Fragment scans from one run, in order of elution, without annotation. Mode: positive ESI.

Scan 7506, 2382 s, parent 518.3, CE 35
184.1  352
500.3  1000

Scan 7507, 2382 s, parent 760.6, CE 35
476.4  98
478.5  564
494.4  92
496.3  1000
502.4  288
504.3  857
524.4  278
575.5  159
611.0  75
618.2  63
619.6  539
700.2  243

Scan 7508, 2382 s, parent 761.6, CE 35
261.4  56
268.0  41
435.2  63
446.2  34
478.0  674
478.7  272
479.4  325
496.3  312
497.3  126
504.3  1000
505.4  377
522.6  27
578.5  54
602.3  70
631.5  139
681.2  89
729.5  111

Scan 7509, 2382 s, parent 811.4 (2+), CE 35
308.3  38
666.1  227
680.0  783
681.0  108
722.6  180
723.4  39
727.6  57
728.4  30
736.6  1000
737.4  172
787.8  81
788.5  110
793.1  76
793.9  50
994.4  38
1065.4  88
1066.4  61
1164.4  200
1165.5  147
1166.5  50
1221.5  106
1222.5  68

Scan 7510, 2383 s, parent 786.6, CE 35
265.3  51
279.4  51
334.7  86
337.1  49
414.0  34
445.6  27
504.4  1000
506.4  88
522.3  567
532.4  77
594.3  83
601.2  27
602.5  30
603.5  58
618.8  32
645.6  40
663.5  27
688.1  52
728.1  21
767.7  23
768.7  82
771.1  103

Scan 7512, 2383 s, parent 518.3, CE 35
184.2  326
500.3  1000

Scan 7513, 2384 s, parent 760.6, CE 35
282.3  35
419.4  106
445.3  130
476.6  130
478.4  1000
496.3  400
502.4  44
504.4  753
506.3  88
522.2  192
524.2  184
575.1  58
576.5  88
577.5  96
618.7  219
619.6  399
621.9  54
648.1  86
742.2  113

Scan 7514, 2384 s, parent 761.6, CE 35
282.9  88
323.3  101
405.5  288
420.3  177
477.4  134
478.4  150
479.4  383
496.3  501
497.3  708
499.0  101
504.2  329
505.3  1000
506.5  225
522.0  173
524.4  123
537.5  78
549.1  188
576.5  81
578.3  168
593.4  218
663.5  352

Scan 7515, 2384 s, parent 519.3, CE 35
184.1  475
185.2  78
500.3  513
501.3  1000

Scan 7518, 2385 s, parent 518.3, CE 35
184.1  356
500.3  1000

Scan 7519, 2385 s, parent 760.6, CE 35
339.0  86
420.5  116
468.5  133
478.4  1000
496.3  835
504.3  405
522.3  63
575.4  225
577.5  253
619.4  273
698.1  111

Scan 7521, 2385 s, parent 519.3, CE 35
184.1  469
185.2  75
500.3  418
501.3  1000

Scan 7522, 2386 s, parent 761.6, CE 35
300.1  306
309.0  139
385.1  287
386.1  272
419.0  466
478.2  110
497.4  799
504.4  670
505.2  1000
506.5  184
507.2  199
522.3  261
523.5  423
525.2  847
576.4  95
577.3  139
578.5  727

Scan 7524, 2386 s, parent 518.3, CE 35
184.1  366
500.3  1000

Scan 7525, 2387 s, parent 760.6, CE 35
476.3  209
478.2  397
496.4  430
503.8  725
504.5  1000
522.2  217
576.9  364
577.6  58
619.6  79
724.2  131
738.1  111

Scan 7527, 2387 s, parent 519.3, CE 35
184.1  420
185.2  89
500.4  429
501.3  1000

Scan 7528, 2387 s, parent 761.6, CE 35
264.1  168
329.5  351
420.3  216
477.4  134
478.4  633
479.4  502
496.2  397
497.2  428
504.3  1000
505.4  232
525.2  290
578.1  143

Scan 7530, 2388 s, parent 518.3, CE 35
184.1  362
500.3  1000

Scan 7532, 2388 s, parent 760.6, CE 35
421.7  150
478.3  990
479.4  279
495.9  275
496.6  143
497.3  72
502.4  152
504.4  1000
506.0  120
522.3  341
524.1  133
577.6  86
620.0  92
646.6  133
647.3  74
672.9  277
741.9  123

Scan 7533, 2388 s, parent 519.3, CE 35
184.1  405
185.1  82
500.4  281
501.3  1000

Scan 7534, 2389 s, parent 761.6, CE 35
299.4  143
331.5  208
385.3  46
471.1  134
477.5  161
478.4  149
479.3  153
496.4  79
497.5  1000
504.2  324
505.4  437
506.2  46
507.1  56
522.3  192
567.3  67
578.4  160
608.6  69
620.4  249
663.7  78
682.0  160

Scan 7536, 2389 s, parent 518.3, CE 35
184.1  366
500.3  1000

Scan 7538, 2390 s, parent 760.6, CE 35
250.1  47
419.3  50
478.3  845
496.3  436
502.4  82
504.3  1000
506.5  103
524.5  109
526.7  98
577.0  90
619.3  163

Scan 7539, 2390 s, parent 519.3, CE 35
184.1  433
185.1  108
500.4  382
501.3  1000

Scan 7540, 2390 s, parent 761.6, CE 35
319.2  70
385.5  109
397.2  86
443.4  93
478.3  101
479.3  496
496.3  1000
497.4  467
504.5  611
505.4  889
506.3  268
522.5  302
524.5  200
576.4  365
743.8  70

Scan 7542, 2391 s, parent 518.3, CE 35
184.1  363
500.3  1000

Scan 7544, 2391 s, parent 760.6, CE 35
265.1  162
280.9  87
395.4  256
478.5  888
496.4  1000
503.9  75
504.5  791
506.3  217
522.1  125
524.4  283
599.3  321
619.5  167
742.5  235

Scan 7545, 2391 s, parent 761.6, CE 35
334.0  191
336.4  85
472.4  101
476.0  92
478.3  623
496.3  840
497.3  846
498.4  190
504.3  1000
504.9  106
505.6  322
522.5  84
524.5  329
525.6  52
578.3  559
663.5  143
717.2  176

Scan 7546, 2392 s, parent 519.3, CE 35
184.2  385
185.1  79
500.2  206
501.3  1000

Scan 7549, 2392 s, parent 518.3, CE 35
184.2  348
500.2  1000

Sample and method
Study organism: Spinacia oleracea
Acquired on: LTQ-FT (Thermo Fisher Scientific)
This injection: treatment: UV cut film; cultivar: Nihon; organism: Spinacia oleracea; tissue: leaf
Accession: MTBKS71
